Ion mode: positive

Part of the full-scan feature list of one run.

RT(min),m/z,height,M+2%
15.04,634.621,1.9e1,-
15.04,100.961,1.6e1,-
15.05,165.995,3.1e1,-
15.05,526.539,2.0e1,-
15.06,100.959,2.2e1,-
15.06,512.514,1.8e1,-
15.06,610.617,1.8e1,-
15.07,522.499,2.3e1,-
15.07,102.130,1.7e1,-
15.07,672.630,5.1e0,-
15.08,114.017,2.1e1,-
15.08,552.540,1.8e1,-
15.08,103.961,1.2e1,-
15.09,660.638,1.3e1,-
15.09,565.544,9.1e0,-
15.09,188.987,9.1e0,-
15.09,111.823,7.1e0,-
15.09,630.586,1.9e1,-
15.09,101.966,1.7e1,-
15.09,594.595,1.5e1,-
15.10,608.597,1.7e1,-
15.10,167.986,1.4e1,-
15.10,609.611,1.3e1,-
15.11,494.484,1.9e1,-
15.11,182.191,1.3e1,-
15.11,154.964,9.1e0,-
15.12,564.555,2.3e1,-
15.12,540.541,1.8e1,-
15.12,700.657,1.0e1,-
15.12,751.483,6.1e0,-
15.12,358.821,5.1e0,-
15.13,574.540,2.3e1,-
15.13,579.555,1.5e1,-
15.13,246.882,1.5e1,-
15.13,544.483,1.0e1,-
15.14,588.542,1.6e1,-
15.14,519.454,8.1e0,-
15.14,578.571,2.6e1,-
15.14,313.279,2.4e1,-
15.14,286.906,1.9e1,-
15.14,146.986,1.8e1,-
15.14,616.582,1.4e1,-
15.14,124.974,1.3e1,-
15.14,642.627,1.1e1,-
15.15,110.019,2.2e1,-
15.15,241.885,2.0e1,-
15.15,661.675,1.2e1,-
15.15,645.618,9.1e0,-
15.16,113.519,1.9e1,-
15.16,663.649,1.2e1,-
15.16,573.519,9.2e0,-
15.16,519.468,8.1e0,-
15.17,183.959,1.2e1,-
15.17,505.271,9.1e0,-
15.17,339.355,8.1e0,-
15.17,698.673,4.9e0,-
15.18,508.499,2.5e1,-
15.18,647.624,8.1e0,-
15.19,589.552,1.3e1,-
15.19,336.336,7.1e0,-
15.20,536.524,2.5e1,-
15.20,100.962,2.0e1,-
15.20,532.474,1.4e1,-
15.20,102.509,1.3e1,-
15.20,149.020,8.1e0,-
15.20,165.994,3.2e1,-
15.20,578.556,2.1e1,-
15.20,539.547,1.3e1,-
15.21,117.964,3.3e1,-
15.21,568.563,1.6e1,-
15.21,692.685,1.3e1,-
15.21,605.572,1.2e1,-
15.22,138.980,2.8e1,-
15.22,507.274,2.3e1,-
15.22,594.592,2.2e1,-
15.22,548.518,1.9e1,-
15.22,215.893,8.5e0,-
15.24,494.818,2.0e1,-
15.24,664.654,1.5e1,-
15.24,468.452,8.1e0,-
15.25,636.633,2.4e1,-
15.25,582.593,2.3e1,-
15.25,648.631,2.1e1,-
15.25,608.619,2.2e1,-
15.25,498.508,1.5e1,-
15.25,158.969,1.4e1,-
15.25,136.028,9.1e0,-
15.25,746.551,6.1e0,-
15.25,443.332,5.1e0,-
15.26,604.586,2.0e1,-
15.26,618.591,1.9e1,-
15.26,616.569,1.7e1,-
15.26,471.344,9.1e0,-
15.26,101.970,7.7e0,-
15.27,256.914,2.4e1,-
15.27,137.972,1.3e1,-
15.27,660.650,1.1e1,-
15.28,223.069,3.1e1,-
15.28,374.103,2.8e1,-
15.28,156.992,1.8e1,-
15.28,520.476,1.6e1,-
15.28,112.085,1.2e1,-
15.28,111.903,9.1e0,-
15.29,114.018,2.7e1,-
15.29,285.912,1.2e1,-
15.29,690.681,1.1e1,-
15.29,281.059,1.1e1,-
15.30,355.076,3.5e1,-
15.30,101.011,3.5e1,-
15.30,551.528,1.8e1,-
15.30,356.075,1.8e1,-
15.30,102.129,1.6e1,-
15.30,101.963,1.5e1,-
15.30,549.529,1.5e1,-
15.30,659.644,1.0e1,-
15.31,592.590,2.5e1,-
15.31,503.115,2.4e1,-
15.31,648.640,1.9e1,-
15.31,113.964,1.4e1,-
15.31,535.518,1.4e1,-
15.31,496.490,1.4e1,-
15.31,678.698,1.3e1,-
15.31,558.507,1.2e1,-
15.31,625.657,1.1e1,-
15.31,590.567,2.5e1,-
15.31,580.580,2.5e1,-
15.31,560.522,2.3e1,-
15.31,484.490,1.9e1,-
15.31,136.021,7.4e0,-
15.32,606.607,2.7e1,-
15.32,156.995,1.8e1,-
15.32,413.274,1.7e1,-
15.32,577.544,1.1e1,-
15.32,664.657,1.0e1,-
15.32,391.285,1.0e1,-
15.33,622.620,2.6e1,-
15.33,564.553,2.5e1,-
15.33,628.584,1.6e1,-
15.33,188.973,6.1e0,-
15.34,576.555,2.9e1,-
15.34,117.964,2.1e1,-
15.34,113.969,1.5e1,-
15.35,661.644,1.8e1,-
15.35,685.643,1.1e1,-
15.35,671.663,8.1e0,-
15.36,534.502,2.7e1,-
15.36,526.534,2.5e1,-
15.36,109.519,8.1e0,-
15.36,142.991,3.0e1,-
15.36,646.617,2.0e1,-
15.36,570.580,1.5e1,-
15.36,511.495,1.3e1,-
15.36,113.514,9.3e0,-
15.37,338.348,3.0e1,-
15.37,618.593,2.3e1,-
15.37,154.975,1.3e1,-
15.38,578.570,3.0e1,-
15.38,592.578,2.7e1,-
15.38,595.615,2.0e1,-
15.38,689.675,1.0e1,-
15.39,115.964,3.1e1,-
15.39,660.638,1.8e1,-
15.39,621.627,1.7e1,-
15.39,103.958,1.4e1,-
15.39,607.616,1.1e1,-
15.39,649.635,1.0e1,-
15.40,453.797,3.1e1,-
15.40,568.583,2.9e1,-
15.40,548.505,2.9e1,-
15.40,564.546,2.8e1,-
15.40,605.586,1.4e1,-
15.40,470.481,1.1e1,-
15.40,456.456,9.1e0,-
15.40,356.839,7.1e0,-
15.41,604.596,2.9e1,-
15.41,100.959,1.9e1,-
15.41,525.510,1.1e1,-
15.41,642.535,9.1e0,-
15.42,540.546,3.4e1,-
15.42,606.593,2.5e1,-
15.42,582.604,2.2e1,-
15.42,508.492,2.1e1,-
15.42,640.617,1.6e1,-
15.42,601.552,1.1e1,-
15.42,101.966,1.1e1,-
15.42,103.969,8.7e0,-
15.42,524.514,3.4e1,-
15.42,594.601,2.7e1,-
15.42,146.981,2.4e1,-
15.42,632.621,2.3e1,-
15.42,620.626,2.3e1,-
15.42,636.653,2.1e1,-
15.42,577.557,2.0e1,-
15.42,638.665,1.9e1,-
15.42,182.192,1.4e1,-
15.42,113.516,1.0e1,-
15.42,285.916,9.1e0,-
15.43,102.132,1.6e1,-
15.43,494.811,1.4e1,-
15.43,688.665,1.4e1,-
15.43,468.449,1.2e1,-
15.44,399.318,1.1e1,-
15.45,608.608,2.7e1,-
15.45,596.612,2.3e1,-
15.45,482.463,1.6e1,-
15.45,137.963,1.2e1,-
15.45,507.466,9.1e0,-
15.46,566.561,3.3e1,-
15.46,630.596,1.8e1,-
15.46,633.618,1.7e1,-
15.46,621.611,1.6e1,-
15.47,632.609,2.1e1,-
15.47,588.558,1.8e1,-
15.47,549.522,1.6e1,-
15.47,666.679,1.4e1,-
15.47,559.510,9.1e0,-
15.47,507.267,1.8e1,-
15.47,553.551,1.8e1,-
15.47,102.088,1.0e1,-
15.47,171.148,7.1e0,-
15.48,674.665,2.0e1,-
15.48,560.523,1.9e1,-
15.48,518.479,1.5e1,-
15.48,480.444,1.4e1,-
15.48,690.688,1.3e1,-
15.48,513.515,1.0e1,-
15.48,471.474,7.1e0,-
15.49,453.790,2.6e1,-
15.49,595.596,1.6e1,-
15.49,302.907,1.3e1,-
15.49,736.736,7.3e0,-
15.50,663.642,2.1e1,-
15.50,605.580,2.1e1,-
15.50,678.704,1.8e1,-
15.50,651.659,1.4e1,-
15.51,622.634,2.8e1,-
15.51,676.672,2.2e1,-
15.52,554.557,2.8e1,-
15.52,142.994,2.6e1,-
15.52,638.650,2.3e1,-
15.52,520.496,2.3e1,-
15.52,700.656,1.3e1,-
15.52,167.994,1.2e1,-
15.52,124.964,8.1e0,-
15.53,101.509,2.9e1,-
15.53,526.536,2.8e1,-
15.53,610.625,2.2e1,-
15.53,103.961,2.1e1,-
15.53,575.527,1.9e1,-
15.53,927.242,1.9e1,-
15.53,666.697,1.9e1,-
15.54,624.639,2.4e1,-
15.54,662.665,2.3e1,-
15.54,101.012,2.3e1,-
15.54,549.532,2.1e1,-
15.54,494.477,1.7e1,-
15.54,207.015,9.4e0,-
15.54,124.093,7.1e0,-
15.55,620.628,2.3e1,-
15.55,569.592,1.8e1,-
15.55,674.648,1.7e1,-
15.55,602.572,1.5e1,-
15.56,592.586,3.5e1,-
15.56,644.623,1.6e1,-
15.56,645.620,1.4e1,-
15.57,540.551,3.5e1,-
15.57,586.545,1.6e1,-
15.57,507.279,1.5e1,-
15.57,600.537,1.3e1,-
15.57,157.086,1.2e1,-
15.57,696.658,1.0e1,-
15.57,124.964,8.1e0,-
15.58,649.645,2.2e1,-
15.58,526.527,3.6e1,-
15.58,592.572,3.3e1,-
15.58,574.539,3.2e1,-
15.58,115.967,3.0e1,-
15.58,510.497,2.8e1,-
15.58,507.482,9.1e0,-
15.59,313.282,2.2e1,-
15.60,618.603,3.1e1,-
15.60,624.655,2.1e1,-
15.60,171.146,6.1e0,-
15.61,522.511,3.2e1,-
15.61,524.517,2.8e1,-
15.61,165.992,2.7e1,-
15.61,114.019,2.1e1,-
15.61,600.554,1.7e1,-
15.61,617.588,1.6e1,-
15.62,563.538,2.1e1,-
15.62,633.609,1.8e1,-
15.62,103.961,1.8e1,-
15.62,619.595,1.7e1,-
15.62,167.987,1.0e1,-
15.63,553.555,2.5e1,-
15.63,110.021,1.3e1,-
15.64,664.677,3.1e1,-
15.64,576.550,2.9e1,-
15.64,650.651,2.8e1,-
15.64,145.958,3.5e1,-
15.64,494.468,1.4e1,-
15.65,158.968,1.3e1,-
15.66,102.129,2.1e1,-
15.66,429.410,1.7e1,-
15.66,313.273,1.0e1,-
15.66,402.823,5.1e0,-
15.67,638.657,2.3e1,-
15.67,598.619,1.8e1,-
15.67,102.078,9.6e0,-
15.67,495.472,8.1e0,-
15.68,560.533,2.0e1,-
15.68,633.616,2.0e1,-
15.68,241.880,9.1e0,-
15.69,715.201,1.7e1,-
15.69,570.482,1.2e1,-
15.69,540.542,3.4e1,-
15.69,284.912,3.4e1,-
15.69,146.982,3.1e1,-
15.69,616.573,2.2e1,-
15.69,689.675,1.5e1,-
15.69,615.556,1.3e1,-
15.69,301.154,8.1e0,-
15.70,548.515,3.0e1,-
15.70,590.573,2.9e1,-
15.70,646.621,2.3e1,-
15.70,551.542,2.1e1,-
15.70,114.016,1.5e1,-
15.70,185.118,1.0e1,-
15.71,604.574,3.6e1,-
15.71,337.802,5.1e0,-
15.72,674.665,1.9e1,-
15.72,110.017,1.0e1,-
15.72,137.969,9.5e0,-
15.73,568.590,3.4e1,-
15.73,764.444,2.4e1,-
15.73,659.635,2.1e1,-
15.73,142.994,1.6e1,-
15.73,138.975,1.3e1,-
15.74,576.562,3.5e1,-
15.74,526.529,3.1e1,-
15.74,510.511,2.5e1,-
15.74,547.506,1.3e1,-
15.74,544.474,1.2e1,-
15.74,597.610,1.1e1,-
15.75,690.682,2.9e1,-
15.75,407.332,2.2e1,-
15.75,581.574,2.1e1,-
15.75,702.676,1.6e1,-
15.75,170.097,1.4e1,-
15.75,183.966,1.1e1,-
15.75,223.993,3.2e1,-
15.75,842.536,1.8e1,-
15.75,482.477,1.7e1,-
15.75,613.547,9.4e0,-
15.75,102.091,9.3e0,-
15.75,743.642,4.1e0,-
15.76,620.609,3.4e1,-
15.76,610.616,3.2e1,-
15.76,165.998,1.9e1,-
15.76,565.568,1.7e1,-
15.76,928.232,1.3e1,-
15.76,228.191,7.1e0,-
15.77,245.880,3.2e1,-
15.77,666.692,2.0e1,-
15.77,575.531,1.8e1,-
15.77,716.711,1.6e1,-
15.77,569.581,1.4e1,-
15.77,731.659,7.1e0,-
15.78,550.528,3.7e1,-
15.78,624.644,2.8e1,-
15.78,649.644,1.9e1,-
15.78,142.990,1.6e1,-
15.78,655.578,8.1e0,-
15.79,582.591,3.2e1,-
15.79,630.591,2.4e1,-
15.79,112.090,1.0e1,-
15.79,728.702,8.1e0,-
15.79,748.718,7.1e0,-
15.80,223.990,3.4e1,-
15.80,579.566,3.1e1,-
15.80,562.537,3.1e1,-
15.80,927.232,2.7e1,-
15.80,546.505,1.9e1,-
15.80,138.980,1.6e1,-
15.80,571.592,9.0e0,-
15.80,504.454,8.1e0,-
15.80,588.556,2.7e1,-
15.80,674.647,2.1e1,-
15.80,103.960,1.9e1,-
15.80,527.534,1.3e1,-
15.80,585.511,1.3e1,-
15.81,614.561,3.2e1,-
15.81,660.637,2.6e1,-
15.81,551.544,2.0e1,-
15.81,928.264,1.9e1,-
15.81,570.598,1.5e1,-
15.81,555.580,1.4e1,-
15.82,536.535,3.1e1,-
15.82,551.525,2.9e1,-
15.82,648.633,2.9e1,-
